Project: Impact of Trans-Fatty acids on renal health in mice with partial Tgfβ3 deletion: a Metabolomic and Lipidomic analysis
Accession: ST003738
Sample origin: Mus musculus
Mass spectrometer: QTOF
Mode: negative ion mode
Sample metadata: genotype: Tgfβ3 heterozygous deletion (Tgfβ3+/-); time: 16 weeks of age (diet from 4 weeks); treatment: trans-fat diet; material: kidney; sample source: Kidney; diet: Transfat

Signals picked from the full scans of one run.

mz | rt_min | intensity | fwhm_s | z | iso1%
235.926 | 0.20 | 1.7e3 | 9 | - | -
186.934 | 0.22 | 9.7e2 | 28 | - | -
387.960 | 0.37 | 1.1e3 | 12 | - | -
431.003 | 0.37 | 9.6e2 | 18 | - | -
176.950 | 0.38 | 8.5e2 | 6 | - | -
253.999 | 0.50 | 8.4e2 | 30 | - | -
61.989 | 0.55 | 8.5e2 | 22 | - | -
182.897 | 0.58 | 1.2e3 | 7 | - | -
433.967 | 0.58 | 8.7e2 | 19 | - | -
100.953 | 0.62 | 3.2e3 | 4 | - | -
117.000 | 0.62 | 3.1e3 | 5 | - | -
263.866 | 0.62 | 2.9e3 | 4 | - | -
152.896 | 0.62 | 2.9e3 | 5 | - | -
303.913 | 0.62 | 2.9e3 | 4 | - | -
130.888 | 0.62 | 2.6e3 | 3 | - | -
204.981 | 0.62 | 2.6e3 | 4 | - | -
288.936 | 0.62 | 2.6e3 | 5 | - | -
115.990 | 0.62 | 2.6e3 | 5 | - | -
144.943 | 0.62 | 2.3e3 | 5 | - | -
70.999 | 0.62 | 2.0e3 | 5 | - | -
90.905 | 0.62 | 2.0e3 | 5 | - | -
310.967 | 0.62 | 2.0e3 | 7 | - | -
275.906 | 0.62 | 1.8e3 | 4 | - | -
116.986 | 0.62 | 1.7e3 | 4 | - | -
421.838 | 0.62 | 1.6e3 | 4 | - | -
176.951 | 0.62 | 1.6e3 | 7 | - | -
57.962 | 0.62 | 1.6e3 | 5 | - | -
172.866 | 0.62 | 1.5e3 | 5 | - | -
138.907 | 0.62 | 1.3e3 | 4 | - | -
215.866 | 0.62 | 1.3e3 | 4 | - | -
144.958 | 0.62 | 1.1e3 | 6 | - | -
518.039 | 0.62 | 9.7e2 | 5 | - | -
99.945 | 0.62 | 9.5e2 | 5 | - | -
266.969 | 0.62 | 9.3e2 | 6 | - | -
144.868 | 0.62 | 9.1e2 | 5 | - | -
208.917 | 0.62 | 8.7e2 | 5 | - | -
413.003 | 0.63 | 3.0e3 | 6 | - | -
295.994 | 0.63 | 2.7e3 | 4 | - | -
188.934 | 0.63 | 2.0e3 | 6 | - | -
680.058 | 0.63 | 1.7e3 | 5 | - | -
296.992 | 0.63 | 1.6e3 | 6 | - | -
369.013 | 0.63 | 1.4e3 | 6 | - | -
57.951 | 0.63 | 1.3e3 | 7 | - | -
86.954 | 0.63 | 1.2e3 | 7 | - | -
382.989 | 0.63 | 1.0e3 | 4 | - | -
171.875 | 0.63 | 8.7e2 | 4 | - | -
104.929 | 0.65 | 2.3e3 | 5 | - | -
294.953 | 0.65 | 2.1e3 | 5 | - | -
414.005 | 0.65 | 1.4e3 | 6 | - | -
117.935 | 0.65 | 1.4e3 | 5 | - | -
456.008 | 0.65 | 1.0e3 | 9 | - | -
260.917 | 0.65 | 8.9e2 | 6 | - | -
181.978 | 0.67 | 1.4e3 | 5 | - | -
131.083 | 0.68 | 3.2e3 | 5 | - | -
394.054 | 0.70 | 2.5e3 | 6 | - | -
260.999 | 0.70 | 1.2e3 | 6 | - | -
101.024 | 0.72 | 3.1e3 | 8 | - | -
71.014 | 0.72 | 2.5e3 | 6 | - | -
430.046 | 0.72 | 2.4e3 | 7 | - | -
204.004 | 0.72 | 2.4e3 | 5 | - | -
116.035 | 0.72 | 1.1e3 | 4 | - | -
79.958 | 0.73 | 3.0e3 | 4 | - | -
250.994 | 0.73 | 2.8e3 | 5 | - | -
131.036 | 0.73 | 2.7e3 | 5 | - | -
133.015 | 0.73 | 2.6e3 | 5 | - | -
208.985 | 0.73 | 2.6e3 | 5 | - | -
253.050 | 0.73 | 2.4e3 | 7 | - | -
152.033 | 0.73 | 2.4e3 | 5 | - | -
377.020 | 0.73 | 2.2e3 | 5 | - | -
356.008 | 0.73 | 2.0e3 | 5 | - | -
142.876 | 0.73 | 1.8e3 | 6 | - | -
129.020 | 0.73 | 1.8e3 | 8 | - | -
300.040 | 0.73 | 1.5e3 | 4 | - | -
481.113 | 0.73 | 1.4e3 | 4 | - | -
249.879 | 0.73 | 1.4e3 | 4 | - | -
85.030 | 0.73 | 1.4e3 | 4 | - | -
96.922 | 0.73 | 1.2e3 | 4 | - | -
252.991 | 0.73 | 1.2e3 | 5 | - | -
144.872 | 0.75 | 2.8e3 | 6 | - | -
544.081 | 0.75 | 2.7e3 | 4 | - | -
205.840 | 0.75 | 2.6e3 | 5 | - | -
108.902 | 0.75 | 2.5e3 | 6 | - | -
506.125 | 0.75 | 2.5e3 | 4 | - | -
146.082 | 0.75 | 2.2e3 | 5 | - | -
455.043 | 0.75 | 2.2e3 | 4 | - | -
439.069 | 0.75 | 2.2e3 | 4 | - | -
507.067 | 0.75 | 2.0e3 | 4 | - | -
485.086 | 0.75 | 1.9e3 | 5 | - | -
110.899 | 0.75 | 1.9e3 | 5 | - | -
207.837 | 0.75 | 1.9e3 | 4 | - | -
484.042 | 0.75 | 1.6e3 | 4 | - | -
560.150 | 0.75 | 1.4e3 | 5 | - | -
185.994 | 0.75 | 1.4e3 | 4 | - | -
324.094 | 0.75 | 1.4e3 | 5 | - | -
319.093 | 0.75 | 1.4e3 | 12 | - | -
146.868 | 0.75 | 1.0e3 | 4 | - | -
117.020 | 0.75 | 9.5e2 | 6 | - | -
189.869 | 0.77 | 3.0e3 | 4 | - | -
471.152 | 0.77 | 2.9e3 | 7 | - | -
450.141 | 0.77 | 2.5e3 | 7 | - | -
